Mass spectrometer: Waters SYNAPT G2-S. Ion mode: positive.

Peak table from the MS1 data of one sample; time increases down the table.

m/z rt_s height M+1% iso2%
629.3116 1404 1.1e3 - -
705.4910 1404 7.0e2 - -
512.4137 1404 6.4e2 - -
431.0852 1404 5.2e2 - -
402.4058 1404 5.0e2 - -
649.4375 1404 5.0e2 - -
707.4712 1404 4.5e2 - -
803.6308 1404 4.4e2 - -
619.4188 1404 4.3e2 - -
376.9287 1404 4.2e2 - -
135.0807 1404 3.7e2 - -
780.1622 1409 1.1e3 - -
839.6449 1409 8.9e2 - -
547.3534 1409 6.8e2 - -
224.1282 1409 6.3e2 - -
310.2215 1409 4.6e2 - -
831.6377 1409 4.5e2 - -
225.1972 1409 3.9e2 - -
119.0896 1409 3.7e2 - -
673.3378 1413 1.0e3 - -
465.3472 1413 9.1e2 - -
693.4597 1413 8.1e2 - -
710.1997 1413 7.5e2 - -
796.7353 1413 6.7e2 - -
431.3920 1413 5.8e2 - -
638.6093 1413 5.3e2 - -
561.3679 1413 5.3e2 - -
516.5435 1413 5.1e2 - -
250.1929 1413 4.5e2 - -
723.4663 1413 4.5e2 - -
707.1366 1416 1.8e3 - -
832.6936 1416 7.6e2 56 -
605.4004 1416 7.3e2 - -
517.3518 1416 6.7e2 - -
116.8916 1416 6.4e2 - -
211.1814 1416 5.5e2 - -
318.7201 1416 5.3e2 - -
251.0465 1416 5.1e2 - -
373.2190 1416 5.1e2 - -
542.2645 1416 4.9e2 - -
775.6258 1416 4.2e2 - -
845.6960 1421 2.7e3 - -
816.6463 1421 1.1e3 - -
603.5224 1421 9.0e2 - -
429.2966 1421 8.1e2 - -
802.6405 1421 6.5e2 - -
278.9524 1421 6.5e2 - -
537.4875 1421 6.1e2 - -
166.1601 1421 5.8e2 - -
632.1166 1421 5.7e2 - -
256.2632 1421 3.7e2 - -
705.5024 1425 8.8e2 - -
701.3950 1425 7.6e2 - -
476.3048 1425 6.7e2 - -
839.6566 1425 6.4e2 - -
652.4074 1425 5.7e2 - -
549.4836 1425 5.0e2 - -
338.6883 1425 4.9e2 - -
283.1769 1425 4.3e2 - -
777.5830 1425 4.3e2 - -
788.6208 1430 8.1e2 - -
522.6025 1430 7.8e2 - -
801.6188 1430 7.5e2 - -
335.1244 1430 7.4e2 - -
817.6353 1430 7.2e2 - -
280.1927 1430 5.5e2 - -
749.5243 1430 5.3e2 - -
793.5404 1430 5.1e2 - -
207.1862 1430 4.9e2 - -
813.6200 1433 1.2e3 - -
708.1280 1433 1.0e3 - -
815.6250 1433 9.3e2 - -
760.5720 1433 9.2e2 - -
762.5626 1433 8.1e2 - -
720.5241 1433 7.0e2 - -
801.6452 1433 5.6e2 - -
354.2824 1433 5.1e2 - -
212.1650 1433 4.4e2 - -
551.4995 1438 8.8e2 - -
748.5470 1438 7.9e2 - -
509.3613 1438 7.3e2 - -
655.3779 1438 6.3e2 - -
672.5278 1438 5.9e2 - -
266.9994 1438 4.8e2 - -
777.5606 1438 4.6e2 - -
815.6482 1442 2.2e3 - -
813.6425 1442 1.1e3 - -
357.0666 1442 8.7e2 - -
837.2278 1442 8.7e2 - -
678.4687 1442 6.7e2 - -
389.1935 1442 6.6e2 - -
459.2735 1442 6.5e2 - -
454.6034 1442 5.8e2 - -
608.3811 1442 5.8e2 - -
812.5951 1442 4.9e2 - -
437.2358 1442 4.5e2 - -
809.5255 1442 4.4e2 - -
246.1262 1445 8.4e2 - -
673.3460 1445 7.6e2 - -
813.5966 1445 6.3e2 - -
